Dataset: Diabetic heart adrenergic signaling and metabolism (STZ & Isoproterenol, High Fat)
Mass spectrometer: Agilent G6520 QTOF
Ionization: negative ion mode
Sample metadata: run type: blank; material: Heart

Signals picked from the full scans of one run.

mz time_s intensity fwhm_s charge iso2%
229.072 1076 1.9e3 36 - -
539.231 1076 1.8e3 9 1 -
989.579 1076 1.7e3 13 - -
1011.556 1076 1.6e3 14 - -
185.997 1076 1.4e3 28 - -
312.010 1077 2.2e3 55 - -
496.029 1077 2.1e3 16 2 -
195.984 1077 2.0e3 30 - -
171.069 1077 2.0e3 15 - -
1000.067 1077 1.9e3 14 2 -
994.071 1077 1.8e3 20 - -
370.980 1077 1.7e3 69 - -
735.956 1077 1.5e3 54 1 -
517.012 1077 1.5e3 15 - -
156.972 1077 1.5e3 29 - -
583.036 1077 1.4e3 9 - -
312.213 1077 1.4e3 13 - -
1033.033 1078 6.0e3 44 - -
681.529 1078 2.6e3 15 - -
1065.981 1078 2.0e3 43 - -
705.003 1078 1.8e3 56 - -
857.031 1078 1.8e3 15 - -
992.077 1079 2.5e3 18 - -
679.023 1079 1.9e3 32 - -
621.098 1079 1.5e3 50 - -
141.974 1079 1.5e3 16 - -
187.063 1080 4.6e3 31 - -
311.209 1080 4.4e3 14 - -
1051.007 1080 2.3e3 25 - -
165.003 1080 1.6e3 32 - -
1055.012 1080 1.4e3 55 - -
240.027 1081 2.8e3 51 - -
497.033 1081 2.1e3 28 2 -
410.997 1081 1.5e3 37 - -
651.059 1082 4.9e3 22 2 -
486.043 1082 3.9e3 29 2 -
1035.027 1082 2.0e3 33 1 -
228.984 1082 2.0e3 21 - -
1017.055 1082 1.7e3 21 1 -
673.037 1082 1.7e3 14 2 -
157.090 1083 5.1e3 54 - -
995.076 1083 5.0e3 24 1 45
353.001 1083 4.2e3 67 - -
687.028 1083 2.8e3 48 - -
156.014 1083 2.1e3 18 - -
340.004 1083 2.0e3 56 2 -
668.044 1083 1.9e3 29 1 -
662.548 1083 1.8e3 20 - -
256.007 1084 5.4e3 5 - -
627.092 1084 4.3e3 18 1 43
201.078 1084 2.0e3 36 - -
268.032 1084 1.6e3 7 - -
223.045 1085 4.0e3 28 - -
295.031 1085 1.7e3 30 - -
680.025 1086 4.4e3 23 - -
325.982 1086 3.9e3 31 - -
658.545 1086 3.4e3 18 - -
316.040 1086 3.3e3 27 1 -
1010.047 1086 3.1e3 21 - -
957.109 1086 2.7e3 14 - -
311.653 1086 1.9e3 12 - -
669.536 1086 1.8e3 23 - -
114.049 1086 1.6e3 46 - -
197.028 1086 1.3e3 14 - -
233.067 1087 2.9e3 41 - -
1008.048 1087 1.9e3 31 - -
1056.979 1088 3.6e3 20 1 21
300.003 1088 3.6e3 32 - -
1079.953 1088 2.9e3 31 1 -
624.317 1088 2.8e3 12 1 -
512.509 1088 2.5e3 37 - -
189.078 1088 2.2e3 45 - -
211.000 1088 2.0e3 14 - -
140.955 1088 1.9e3 26 - -
1003.055 1088 1.7e3 18 - -
649.070 1088 1.6e3 21 - -
257.016 1088 1.5e3 9 - -
937.981 1088 1.4e3 24 - -
256.010 1089 5.7e3 28 - -
710.979 1089 5.2e3 24 - -
1041.007 1089 4.0e3 22 - -
226.978 1089 3.8e3 21 - -
1048.006 1089 3.5e3 29 - -
1034.028 1089 3.3e3 42 - -
696.502 1089 1.6e3 23 - -
685.018 1090 3.9e3 50 1 -
298.996 1090 1.6e3 29 - -
199.967 1090 1.4e3 18 - -
415.180 1090 1.3e3 8 - -
502.021 1090 1.3e3 30 - -
677.524 1091 4.9e3 30 - -
382.950 1091 1.6e3 31 - -
141.973 1091 1.4e3 40 - -
1063.980 1092 5.0e3 32 - -
733.956 1092 4.8e3 45 - -
227.981 1092 3.4e3 30 - -
726.955 1092 2.6e3 19 1 -
1078.956 1092 2.0e3 16 - -
685.511 1092 1.8e3 27 2 -
501.519 1093 3.2e3 23 - -
717.982 1094 4.7e3 45 - -
232.036 1094 2.0e3 8 - -
713.978 1094 1.8e3 37 - -
1085.963 1094 1.7e3 33 - -
174.033 1094 1.6e3 11 - -
688.514 1095 1.9e3 31 - -
681.521 1096 2.3e3 30 - -
294.085 1096 1.9e3 7 - -
692.008 1096 1.4e3 34 - -
166.998 1097 1.8e3 6 - -
212.015 1098 2.1e3 27 - -
195.034 1099 1.8e3 52 - -
156.010 1099 1.5e3 13 - -
411.113 1099 1.3e3 10 - -
228.983 1100 1.8e3 13 - -
506.023 1100 1.7e3 27 - -
154.946 1100 1.5e3 11 - -
241.036 1101 2.9e3 30 - -
516.513 1102 1.4e3 30 2 -
268.998 1103 2.1e3 8 - -
269.000 1104 2.5e3 28 - -
283.251 1105 1.7e3 454 - -
227.978 1106 2.6e3 9 - -
269.045 1108 1.7e3 22 - -
237.008 1108 1.5e3 40 - -
213.009 1109 2.4e3 23 - -
211.001 1109 1.4e3 6 - -
229.131 1111 1.5e3 11 - -
495.204 1111 1.4e3 10 - -
408.963 1112 1.8e3 10 - -
257.164 1114 1.7e3 14 - -
241.131 1114 1.6e3 12 - -
534.988 1116 1.7e3 37 2 -
135.022 1117 2.4e3 14 - -
210.996 1118 1.7e3 7 - -
113.019 1118 1.6e3 11 - -
283.253 1119 1.9e3 22 - -
448.969 1119 1.8e3 39 1 -
211.085 1119 1.8e3 13 - -
720.982 1120 1.9e3 37 - -
410.992 1120 1.5e3 11 - -
211.083 1120 1.4e3 12 - -
256.075 1120 1.3e3 6 - -
112.035 1121 5.9e3 12 - -
68.047 1121 1.8e3 12 - -
325.082 1122 1.7e3 11 - -
105.014 1123 1.4e3 13 - -
175.030 1124 3.2e3 16 1 -
408.967 1125 2.3e3 59 1 -
381.061 1130 2.0e3 26 - -
468.963 1131 2.4e3 36 - -
433.277 1132 1.9e3 66 - -
138.934 1133 2.0e3 19 - -
191.097 1134 2.2e3 9 - -
154.939 1135 3.3e3 20 - -
471.226 1135 1.8e3 15 - -
116.952 1135 1.5e3 28 - -
311.082 1135 1.4e3 13 - -
232.914 1136 4.3e3 11 - -
286.899 1136 1.4e3 10 - -
755.938 1141 1.7e3 51 - -
421.938 1142 4.5e3 46 - -
382.949 1142 4.1e3 36 - -
273.060 1142 3.2e3 22 - -
187.063 1142 2.1e3 28 - -
499.911 1142 1.8e3 28 - -
658.042 1143 3.1e3 92 - -
1077.958 1144 3.4e3 20 1 29
770.912 1144 2.8e3 26 1 24
210.010 1144 2.3e3 28 - -
203.093 1144 2.3e3 31 - -
212.022 1144 2.2e3 42 - -
285.988 1144 1.9e3 30 - -
247.082 1145 5.3e3 33 - -
1071.952 1145 3.9e3 21 1 24
1093.930 1145 3.4e3 21 1 24
754.938 1145 2.6e3 27 - -
1115.911 1145 1.4e3 26 1 -
1019.023 1146 5.3e3 29 - -
140.955 1146 4.3e3 41 - -
225.969 1146 2.3e3 20 - -
184.943 1146 2.3e3 30 - -
199.966 1146 1.9e3 25 - -
1057.982 1146 1.7e3 21 - -
764.904 1146 1.6e3 26 1 -
226.977 1147 5.9e3 30 - -
257.994 1147 2.1e3 31 1 -
171.489 1147 1.7e3 21 - -
321.984 1147 1.6e3 45 - -
682.019 1147 1.6e3 50 1 -
227.983 1148 5.0e3 33 - -
298.995 1148 2.4e3 32 - -
157.090 1148 2.2e3 26 - -
142.970 1148 1.6e3 29 - -
733.956 1149 5.2e3 44 - -
1056.980 1149 4.5e3 25 - -
195.092 1149 4.4e3 9 1 -
750.930 1149 1.5e3 24 - -
215.056 1149 1.4e3 26 - -
159.105 1150 4.3e3 32 - -
